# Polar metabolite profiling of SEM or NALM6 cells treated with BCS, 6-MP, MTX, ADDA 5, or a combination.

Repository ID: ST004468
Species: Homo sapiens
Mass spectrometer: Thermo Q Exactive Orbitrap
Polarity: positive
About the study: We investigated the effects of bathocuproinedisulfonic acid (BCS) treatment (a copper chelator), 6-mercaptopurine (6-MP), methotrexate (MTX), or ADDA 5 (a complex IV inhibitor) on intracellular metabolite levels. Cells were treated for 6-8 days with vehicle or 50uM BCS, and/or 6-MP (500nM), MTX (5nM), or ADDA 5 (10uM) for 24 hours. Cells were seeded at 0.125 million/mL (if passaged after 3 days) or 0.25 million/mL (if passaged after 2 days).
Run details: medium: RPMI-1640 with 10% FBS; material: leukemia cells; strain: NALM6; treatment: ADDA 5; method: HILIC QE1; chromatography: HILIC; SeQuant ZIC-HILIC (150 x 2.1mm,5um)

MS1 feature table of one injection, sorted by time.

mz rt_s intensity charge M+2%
202.180 189 3.0e5 - -
267.083 189 2.6e5 - -
187.071 189 2.1e5 - -
240.080 189 2.0e5 - -
316.066 189 2.0e5 - -
309.126 189 2.0e5 - -
836.913 189 1.9e5 - -
188.091 189 1.7e5 - -
460.041 189 1.7e5 - -
548.228 189 1.7e5 - -
199.071 189 1.2e5 - -
284.123 189 1.0e5 - -
214.070 191 6.9e5 - -
846.904 191 6.1e5 1 27
165.065 191 4.7e5 - -
240.086 191 4.6e5 - -
445.945 191 4.5e5 - -
257.062 191 4.4e5 - -
216.086 191 2.7e5 - -
411.944 191 2.5e5 - -
354.227 191 1.9e5 - -
521.196 191 1.6e5 - -
770.563 191 1.6e5 - -
184.084 191 1.5e5 - -
276.195 191 1.5e5 - -
523.954 191 1.4e5 - -
229.118 191 1.3e5 - -
199.983 191 1.3e5 - -
287.123 191 1.2e5 - -
299.073 191 1.1e5 - -
397.201 191 9.9e4 - -
177.065 193 4.8e5 - -
316.042 193 3.9e5 - -
449.968 193 3.7e5 - -
207.073 193 3.3e5 - -
303.070 193 2.8e5 - -
209.055 193 1.8e5 - -
377.145 193 1.4e5 - -
181.990 193 1.4e5 - -
244.088 193 1.3e5 - -
211.053 193 1.2e5 - -
211.088 194 6.1e5 - -
121.039 194 4.0e5 - -
362.157 194 2.9e5 - -
253.081 194 2.2e5 - -
146.117 194 1.8e5 - -
285.107 194 1.7e5 - -
158.081 194 1.2e5 - -
311.087 194 1.2e5 - -
119.060 196 3.5e5 - -
193.077 196 2.9e5 - -
257.090 196 2.5e5 - -
147.076 196 1.6e5 - -
139.074 197 4.3e5 - -
185.078 197 2.3e5 - -
167.074 197 1.5e5 - -
289.065 199 3.3e5 - -
246.060 199 3.1e5 - -
272.999 199 2.3e5 - -
446.002 201 4.2e5 - -
185.075 201 3.6e5 - -
202.107 201 3.4e5 - -
439.063 201 3.4e5 - -
215.066 201 3.1e5 - -
185.024 201 2.9e5 - -
185.106 201 2.7e5 - -
329.097 201 2.4e5 - -
135.080 201 1.7e5 - -
242.065 201 1.6e5 - -
227.084 201 1.4e5 - -
427.166 201 1.3e5 - -
200.164 201 1.2e5 - -
152.016 201 1.2e5 - -
178.049 201 1.1e5 - -
108.044 201 1.1e5 - -
111.493 201 1.0e5 - -
126.055 202 5.3e5 - -
245.095 202 5.0e5 - -
446.010 202 4.4e5 - -
491.983 202 2.6e5 - -
341.097 202 2.4e5 - -
154.073 202 2.3e5 - -
412.936 202 1.8e5 - -
124.076 202 1.7e5 - -
268.092 202 1.4e5 - -
248.076 202 1.4e5 - -
158.117 202 1.3e5 - -
522.251 202 1.3e5 - -
124.097 202 1.2e5 - -
282.132 202 1.2e5 - -
263.069 202 9.4e4 - -
257.090 204 3.0e5 - -
169.060 204 2.6e5 - -
161.082 204 1.6e5 - -
166.050 204 1.4e5 - -
398.977 204 1.2e5 - -
124.039 204 1.2e5 - -
200.102 204 1.1e5 - -
239.102 204 9.0e4 - -
144.065 205 5.2e5 - -
151.086 205 4.7e5 - -
403.118 205 3.4e5 1 -
290.086 205 2.9e5 - -
113.064 205 2.3e5 - -
174.127 205 1.2e5 - -
169.097 205 1.0e5 - -
199.027 205 1.0e5 - -
357.092 205 9.1e4 - -
87.055 205 8.2e4 - -
259.081 207 5.7e5 - -
196.060 207 5.7e5 - -
332.331 207 5.4e5 1 -
841.948 207 5.0e5 - -
136.087 207 4.9e5 - -
113.065 207 3.4e5 - -
150.055 207 2.5e5 - -
260.112 207 2.4e5 - -
113.102 207 2.0e5 - -
843.947 207 1.9e5 - -
215.139 207 1.7e5 - -
113.107 207 1.5e5 - -
167.154 207 1.4e5 - -
109.076 207 1.3e5 - -
184.097 207 1.3e5 - -
230.065 207 1.2e5 - -
572.008 207 1.2e5 - -
770.602 207 1.1e5 - -
246.097 207 1.1e5 - -
110.071 207 9.4e4 - -
227.048 209 3.0e5 - -
97.076 209 2.2e5 - -
428.951 209 1.5e5 - -
337.048 209 1.4e5 - -
240.069 209 1.2e5 - -
435.938 209 1.1e5 - -
369.002 209 8.8e4 - -
150.127 210 1.8e5 - -
299.123 210 1.4e5 - -
278.120 210 1.2e5 - -
131.085 210 1.2e5 - -
113.078 212 2.3e5 - -
816.930 213 6.0e5 - -
233.113 213 3.1e5 - -
255.098 213 1.8e5 - -
129.065 213 1.2e5 - -
290.240 213 1.1e5 - -
211.169 213 9.6e4 - -
434.934 215 5.3e5 - -
324.017 215 3.8e5 - -
235.007 215 2.1e5 - -
181.990 215 2.0e5 - -
394.015 215 1.5e5 - -
113.023 215 1.4e5 - -
668.971 215 1.4e5 - -
396.961 215 1.3e5 - -
398.011 215 8.5e4 - -
152.082 215 8.4e4 - -
200.055 215 7.9e4 - -
252.107 216 1.8e5 - -
445.935 216 1.7e5 - -
216.100 216 1.3e5 - -
164.055 216 9.1e4 - -
133.079 216 7.1e4 - -
124.092 218 7.2e5 - -
215.092 218 9.6e4 - -
664.456 218 7.8e4 - -
342.027 220 4.3e5 - -
285.053 220 3.4e5 - -
262.092 220 2.5e5 - -
215.098 220 1.5e5 - -
283.092 220 1.1e5 - -
128.107 220 9.3e4 - -
270.096 221 2.5e5 - -
124.039 221 1.1e5 - -
72.068 223 5.7e5 - -
241.154 223 4.3e5 - -
420.955 223 2.3e5 - -
315.118 223 2.0e5 - -
218.138 223 1.7e5 - -
309.126 223 1.3e5 - -
538.194 223 1.1e5 - -
306.006 223 1.1e5 - -
312.126 223 9.2e4 - -
415.172 223 9.0e4 - -
359.054 224 2.3e5 - -
140.034 224 2.0e5 - -
817.931 224 2.0e5 - -
385.069 224 1.3e5 - -
239.175 224 1.0e5 - -
237.163 224 8.1e4 - -
139.050 226 6.8e5 - -
104.070 226 6.0e5 - -
154.050 226 3.8e5 - -
540.037 226 2.1e5 - -
346.979 226 1.6e5 - -
124.076 226 1.5e5 - -
361.123 226 1.3e5 - -
248.076 226 1.0e5 - -
237.086 226 8.7e4 - -
403.005 228 1.5e5 - -
